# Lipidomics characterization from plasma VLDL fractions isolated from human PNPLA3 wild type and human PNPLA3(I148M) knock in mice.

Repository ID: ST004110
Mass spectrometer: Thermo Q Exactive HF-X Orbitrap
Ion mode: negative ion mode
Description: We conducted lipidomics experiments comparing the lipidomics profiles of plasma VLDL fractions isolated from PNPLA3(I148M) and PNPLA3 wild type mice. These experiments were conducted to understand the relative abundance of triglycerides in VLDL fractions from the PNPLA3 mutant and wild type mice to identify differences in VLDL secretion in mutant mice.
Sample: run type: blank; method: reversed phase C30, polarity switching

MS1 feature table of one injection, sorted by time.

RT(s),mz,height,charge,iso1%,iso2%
168,372.9015,6.3e4,-,-,-
168,582.9087,5.3e4,-,-,-
168,244.0554,3.9e4,-,-,-
169,542.8539,5.9e4,-,-,-
169,272.8989,5.7e4,-,-,-
169,239.9027,5.4e4,-,-,-
170,415.9247,5.5e4,-,-,-
170,440.8891,5.4e4,-,-,-
170,212.9876,5.4e4,-,-,-
170,540.9234,5.0e4,-,-,-
170,372.1280,4.1e4,-,-,-
171,212.9789,5.6e4,-,-,-
171,249.1165,5.1e4,-,-,-
171,394.8910,4.0e4,-,-,-
172,272.0508,4.7e4,-,-,-
173,347.8756,6.6e4,-,-,-
174,356.8884,6.0e4,-,-,-
174,353.9545,5.0e4,-,-,-
174,517.9217,4.2e4,-,-,-
175,250.9805,9.0e4,-,-,-
175,242.1764,6.5e4,-,-,-
176,224.9188,1.1e5,-,-,-
176,586.8380,6.4e4,-,-,-
176,371.9018,5.9e4,-,-,-
176,204.9563,5.8e4,-,-,-
176,548.8830,4.3e4,-,-,-
178,249.1198,5.9e4,-,-,-
179,230.9559,9.2e4,-,-,-
179,550.9448,5.7e4,-,-,-
179,506.8718,5.3e4,-,-,-
180,640.8104,5.8e4,-,-,-
180,249.9638,5.2e4,-,-,-
180,371.8762,5.1e4,-,-,-
180,279.0097,4.8e4,-,-,-
180,248.8298,8.3e4,-,-,-
181,229.0080,7.9e4,-,-,-
181,221.8005,4.1e4,-,-,-
181,504.8757,3.1e4,-,-,-
182,522.9099,4.8e4,-,-,-
182,372.9014,4.3e4,-,-,-
